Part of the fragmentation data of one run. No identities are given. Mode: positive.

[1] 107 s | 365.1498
175.1353|100 244.1053|53 264.9652|63 327.9666|61 337.8726|95 340.0565|53

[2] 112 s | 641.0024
327.1352|55 331.0059|61 400.1666|71 417.0851|67 461.4292|65 477.1290|45 500.7135|57 500.8829|41 510.3691|67 524.7823|39 540.1413|45 549.0997|45 558.4276|39 558.9131|63 563.9435|51 565.0715|41 602.0242|100 641.0023|80

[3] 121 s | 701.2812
143.0761|6 149.0355|5 329.0568|6 389.1599|7 443.1853|4 451.0497|4 473.8830|6 509.1371|7 512.8446|6 523.6015|7 527.9650|5 601.7065|7 622.0385|5 644.0092|100 645.0264|20 663.3511|5 697.9901|5 701.2778|40

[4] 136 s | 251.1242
86.0947|10 187.9907|6 205.0406|5 207.0746|12 208.1304|9 245.1115|6 251.1235|100

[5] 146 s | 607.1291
189.0280|10 281.1371|7 311.1547|10 337.1052|100 338.1123|27 363.0098|8 375.0453|10 418.0251|7 447.1352|7 479.5614|7 479.9631|9 485.5912|11 503.9576|10 517.5880|9 519.5123|8 534.4230|8 543.4744|7 554.9442|8

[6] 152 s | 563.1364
231.0533|5 249.0729|18 250.0736|6 337.1003|26 338.1085|7 358.1540|5 361.0642|5 365.0940|5 424.4846|5 443.0618|7 455.1408|6 469.1730|5 525.1757|5 530.2853|5 534.2391|6 555.7640|5 561.2156|6 563.1364|100

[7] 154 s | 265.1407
105.0294|50 106.0376|71 144.9903|63 148.0580|50 149.0947|58 160.9795|47 165.0912|50 172.9938|63 204.0474|82 205.1187|58 207.0950|100 208.1003|58 223.0257|58 231.0435|55 231.0756|58 233.0033|63

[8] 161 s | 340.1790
99.0362|7 163.0734|6 168.1129|6 194.1146|6 200.0690|6 205.0163|6 205.0504|9 219.0126|6 231.0855|6 233.0351|7 240.0100|7 273.1026|5 280.1457|7 289.0280|7 305.1395|5 315.1078|5 338.1085|75 340.1771|100

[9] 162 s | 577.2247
159.0858|2 267.1566|11 268.1593|2 301.1572|2 303.2027|2 337.0995|5 383.1062|2 404.4395|2 409.2102|2 415.0362|3 417.1862|2 440.4389|2 464.0232|2 483.1439|2 538.6152|2 560.7062|2 574.2089|2 577.2253|100

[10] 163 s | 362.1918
133.0893|5 160.9908|5 163.0766|8 166.0865|5 174.9324|5 219.0476|5 232.9105|7 240.0036|4 259.0284|4 275.0393|5 285.0015|6 289.1848|5 293.1385|4 301.0990|7 302.0461|5 310.0889|5 360.1737|5 362.1942|100

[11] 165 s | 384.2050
155.0659|9 191.1020|10 192.0371|9 201.0795|9 270.9016|8 288.1801|8 300.0466|8 303.1183|9 313.1983|8 327.0667|7 332.6748|11 333.0840|8 348.1575|8 349.1689|12 353.0982|10 365.1993|9 380.9425|8 384.2063|100

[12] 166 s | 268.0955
81.0668|33 105.0282|45 106.0347|39 107.0423|35 139.1095|32 149.0582|39 163.0141|52 188.0810|44 198.1153|39 233.1436|33 241.9691|52 247.0338|41 249.0701|48 249.1177|95 251.0576|33 252.1530|44 259.0878|38 268.0945|100

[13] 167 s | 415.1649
130.0492|5 167.0948|4 193.1243|4 227.0570|33 236.9823|4 245.0702|53 251.1631|4 263.0811|92 265.0867|11 267.0689|4 281.0889|6 287.0578|5 341.0965|6 359.1935|5 370.6779|4 396.1459|4 397.2073|4 415.1615|100

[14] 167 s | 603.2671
209.0459|2 227.0594|7 245.0717|12 263.0801|18 264.0832|5 415.0910|2 415.1654|100 416.1684|27 417.1718|3 433.1773|6

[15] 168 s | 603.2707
227.0534|6 245.0673|13 246.0750|6 263.0778|14 264.0859|6 291.1209|5 365.1425|6 395.0612|4 415.0872|5 415.1627|100 416.1156|4 416.1642|22 417.1668|11 431.1259|4 433.1920|7 493.8085|4 567.8026|5 601.3381|4

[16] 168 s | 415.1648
133.0840|13 155.0988|22 166.0977|10 177.1146|20 199.1267|7 209.0331|9 227.0593|21 244.9250|7 245.0680|44 263.0804|69 293.0222|7 311.3611|10 340.1274|7 347.0413|9 354.1381|7 413.2075|7 413.2486|10 415.1624|100

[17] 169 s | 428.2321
166.0872|7 180.1071|6 210.1174|11 241.1347|6 273.9665|6 337.0370|8 340.0865|6 345.0311|6 353.1447|7 365.0057|6 371.0679|6 408.1779|6 409.2491|7 423.1485|6 425.7291|7 426.2388|8 426.2717|8 428.2274|100

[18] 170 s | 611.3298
133.0791|12 195.1214|7 244.2356|8 247.1709|9 250.1439|8 284.1441|9 337.0444|9 375.1997|8 498.9988|12 533.1945|8 539.9723|7 550.0268|7 608.2444|11 608.3179|14 608.8186|21 608.8700|8 609.3317|17 611.3286|100

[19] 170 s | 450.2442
195.1207|5 215.0170|5 269.0955|6 270.0728|5 276.1554|5 321.0540|6 322.8479|6 327.0848|5 337.1030|6 407.0563|6 408.0711|6 409.4456|8 411.1743|6 425.2447|6 426.9835|5 429.1284|6 447.7399|13 450.2465|100

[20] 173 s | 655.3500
89.0422|5 132.0697|5 304.1661|5 313.1636|6 323.1670|5 337.1008|6 338.1076|19 339.1034|5 443.0710|5 481.2623|5 493.2899|5 582.3558|7 644.3550|12 645.3442|6 652.3431|19 652.8632|14 653.3456|9 655.3505|100

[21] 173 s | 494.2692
89.0576|4 151.0318|6 223.1231|4 226.9525|6 271.0680|4 335.1963|5 364.1943|7 377.9301|5 388.7952|7 394.3117|4 395.0582|5 404.1347|5 407.1385|6 411.1370|5 428.0490|6 483.2810|5 491.2635|7 494.2656|100

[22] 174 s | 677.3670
131.0665|6 177.1108|4 229.1351|4 299.1581|4 337.1080|10 365.1426|9 543.5437|4 602.5877|4 612.9261|4 622.0355|4 643.4828|4 652.0981|4 666.3674|10 674.3474|11 674.4305|4 674.8655|8 675.3797|8 677.3633|100

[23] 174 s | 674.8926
177.1233|100 198.1218|61 263.1699|48 287.1342|65 293.1990|44 337.1053|81 337.1309|85 365.1300|50 393.1729|65 409.3251|48 417.1573|48 473.1339|54 513.0013|46 571.1274|46 584.9768|54 594.8807|65 639.1491|52 672.8818|46

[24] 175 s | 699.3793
99.0365|4 266.1599|4 282.0474|4 295.0674|5 382.2014|4 393.2050|6 441.0229|4 490.1201|5 561.5377|5 589.0430|4 640.2041|4 688.3736|6 688.8858|7 696.3678|20 696.8539|15 696.9005|10 697.3522|7 699.3785|100

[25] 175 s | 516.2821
133.0813|15 149.0663|8 155.0967|8 192.1377|9 221.1363|10 232.1301|7 276.1539|7 283.0220|8 285.0595|11 302.9936|13 309.1716|8 345.1916|8 408.2074|7 408.6595|7 505.7930|8 513.2686|9 514.1031|8 516.2817|100

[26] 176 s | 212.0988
105.0294|30 106.0331|3 149.0571|100 150.0600|11

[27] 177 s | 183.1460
77.0101|7 81.0644|5 95.0125|6 100.9379|6 113.9508|6 122.0968|4 141.9538|6 156.1366|100 157.1383|15 159.9666|22 160.9697|4 163.0238|4 164.0469|4 168.0660|7 169.0652|8 183.1480|50

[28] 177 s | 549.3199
144.0745|3 233.0750|14 249.0713|3 274.0984|3 337.0551|3 337.1049|100 337.1926|3 338.1051|21 365.1445|3 391.1250|3 409.0542|4 411.0418|3 436.8954|3 459.0065|3 472.1853|3 547.1433|3 547.2868|9 547.6307|10

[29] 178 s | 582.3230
129.0485|9 133.0843|8 144.0740|7 166.0898|20 178.1127|8 233.0837|8 278.8702|7 337.1111|11 342.6678|8 506.3225|7 521.3171|8 541.5182|7 558.0122|9 559.9694|8 574.2067|7 579.3630|7 580.3350|11 582.3210|100

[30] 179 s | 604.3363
89.0556|22 133.0849|6 144.0717|7 166.0797|7 198.0337|6 211.0658|6 311.0514|7 337.1040|6 442.0881|6 460.3004|8 507.9557|7 542.0170|6 549.3173|9 569.2690|6 571.2161|7 572.1852|8 593.8448|6 604.3366|100

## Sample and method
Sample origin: Homo sapiens
Instrument: maXis
Run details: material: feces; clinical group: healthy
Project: DrugMetabolism
MassIVE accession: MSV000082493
